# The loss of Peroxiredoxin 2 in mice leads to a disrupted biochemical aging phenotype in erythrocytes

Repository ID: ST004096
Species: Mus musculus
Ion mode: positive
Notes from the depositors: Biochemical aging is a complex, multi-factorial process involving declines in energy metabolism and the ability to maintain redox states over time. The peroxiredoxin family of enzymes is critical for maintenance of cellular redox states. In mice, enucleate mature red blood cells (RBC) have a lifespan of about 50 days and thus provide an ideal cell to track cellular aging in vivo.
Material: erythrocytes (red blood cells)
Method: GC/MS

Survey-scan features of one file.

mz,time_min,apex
95.1,14.48,9.0e4
223.3,14.48,8.1e4
343.2,14.49,1.2e5
77.1,14.49,1.0e5
266.2,14.49,8.3e4
284.3,14.50,8.8e4
97.2,14.51,7.2e4
134.5,14.51,9.9e4
354.8,14.51,9.8e4
401.0,14.51,8.1e4
189.1,14.52,7.5e4
210.2,14.52,7.2e4
249.1,14.52,1.1e5
219.2,14.52,6.9e4
105.1,14.52,6.9e4
325.1,14.53,1.9e5
146.3,14.53,1.3e5
95.1,14.53,8.6e4
299.5,14.54,8.3e4
430.4,14.54,7.1e4
149.0,14.54,1.2e5
429.7,14.54,9.8e4
119.1,14.54,8.9e4
194.1,14.54,7.2e4
96.8,14.54,7.1e4
324.5,14.55,1.1e5
204.4,14.55,1.1e5
132.6,14.55,1.4e5
280.5,14.56,2.3e5
343.0,14.56,1.6e5
87.1,14.56,8.8e4
268.2,14.56,8.1e4
178.2,14.56,7.0e4
269.2,14.57,8.8e4
116.7,14.57,7.3e4
132.3,14.58,8.6e4
295.1,14.58,7.7e4
179.2,14.58,6.8e4
131.0,14.59,9.6e4
205.2,14.59,2.0e5
116.0,14.60,9.0e4
429.7,14.60,8.6e4
431.3,14.60,8.0e4
429.1,14.61,1.8e5
416.2,14.61,8.7e4
194.2,14.61,8.4e4
430.3,14.62,1.0e5
339.0,14.62,7.2e4
89.0,14.62,7.7e4
313.2,14.63,8.7e4
431.2,14.63,1.1e5
266.1,14.63,7.4e4
83.0,14.63,6.9e4
339.4,14.64,8.1e4
279.6,14.64,8.0e4
490.3,14.64,7.2e4
299.2,14.64,1.3e5
117.0,14.65,1.1e5
96.7,14.65,8.2e4
134.1,14.65,1.7e5
280.2,14.65,1.5e5
77.1,14.65,9.3e4
129.2,14.65,9.0e4
205.4,14.65,2.4e5
105.1,14.65,1.4e5
176.2,14.65,9.1e4
220.7,14.65,7.3e4
90.8,14.65,6.8e4
204.4,14.66,1.4e5
132.2,14.66,1.2e5
238.7,14.67,8.1e4
71.4,14.68,7.4e4
205.8,14.68,2.3e5
355.1,14.68,1.7e5
489.2,14.69,7.0e4
268.1,14.70,8.2e4
464.5,14.71,3.5e5
343.2,14.71,2.7e5
304.3,14.71,7.7e4
138.2,14.71,3.4e5
372.8,14.71,2.0e5
140.3,14.71,2.0e5
357.2,14.71,1.9e5
356.2,14.71,1.8e5
100.2,14.71,1.4e5
371.1,14.71,1.2e5
448.7,14.71,1.1e5
236.3,14.71,7.4e4
461.3,14.71,7.0e4
372.3,14.72,3.1e5
114.1,14.72,2.6e5
86.2,14.72,2.5e5
180.2,14.72,2.0e5
222.2,14.72,1.6e5
463.5,14.72,1.4e5
238.2,14.72,8.3e4
317.5,14.72,7.5e4
62.1,14.72,7.0e4
352.5,14.72,3.4e5
99.1,14.72,3.1e5
